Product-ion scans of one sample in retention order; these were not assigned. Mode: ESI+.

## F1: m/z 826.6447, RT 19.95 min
tall (50-100%) at m/z 767.531.
medium (15-50%) at m/z 184.123; 462.411; 768.581; 808.753.
short (0-15%) at m/z 279.216; 464.379; 641.574; 643.581; 766.477; 790.675; 794.704; 796.534; 809.760.

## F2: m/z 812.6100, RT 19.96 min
tall (50-100%) at m/z 184.053.
medium (15-50%) at m/z 185.054; 752.627.
short (0-15%) at m/z 753.615; 769.576.

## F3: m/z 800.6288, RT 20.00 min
tall (50-100%) at m/z 184.065.
medium (15-50%) at m/z 185.042; 771.137.
short (0-15%) at m/z 186.044; 464.453; 490.421; 520.426; 611.729; 675.701; 676.743; 740.585; 741.599; 742.736; 771.763.

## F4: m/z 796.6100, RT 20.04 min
tall (50-100%) at m/z 184.050.
medium (15-50%) at m/z 184.964.
short (0-15%) at m/z 736.545; 737.517.

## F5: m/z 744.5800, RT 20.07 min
tall (50-100%) at m/z 184.052.
short (0-15%) at m/z 185.044; 503.379.

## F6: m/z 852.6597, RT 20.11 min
tall (50-100%) at m/z 735.661; 793.579; 794.723; 852.659.
medium (15-50%) at m/z 279.112; 490.467; 792.455.
short (0-15%) at m/z 478.293; 551.561; 734.684; 816.664; 833.712; 834.607; 835.643.

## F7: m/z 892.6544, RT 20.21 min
tall (50-100%) at m/z 834.739.
short (0-15%) at m/z 761.724; 833.545; 874.855.

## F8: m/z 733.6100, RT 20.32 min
tall (50-100%) at m/z 184.074.
medium (15-50%) at m/z 185.078.
short (0-15%) at m/z 186.078.

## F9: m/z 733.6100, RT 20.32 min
tall (50-100%) at m/z 184.076.
medium (15-50%) at m/z 185.067; 715.665.
short (0-15%) at m/z 186.069.

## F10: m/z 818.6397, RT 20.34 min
tall (50-100%) at m/z 760.687.
medium (15-50%) at m/z 184.065; 759.727.
short (0-15%) at m/z 690.455.

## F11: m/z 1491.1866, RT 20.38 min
tall (50-100%) at m/z 731.619; 760.604; 943.703.
short (0-15%) at m/z 745.581; 774.633; 943.101.

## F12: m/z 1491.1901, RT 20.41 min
tall (50-100%) at m/z 732.740; 761.667; 944.747; 945.741.
medium (15-50%) at m/z 731.672; 733.718; 760.680; 762.664; 943.765.
short (0-15%) at m/z 774.784; 775.665; 776.731.

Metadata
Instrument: LTQ Velos ETD
Study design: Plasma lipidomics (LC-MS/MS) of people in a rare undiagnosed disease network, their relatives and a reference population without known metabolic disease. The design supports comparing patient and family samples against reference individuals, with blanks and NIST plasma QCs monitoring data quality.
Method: LC-MS/MS lipidomics positive mode
Run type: pooled QC
Project: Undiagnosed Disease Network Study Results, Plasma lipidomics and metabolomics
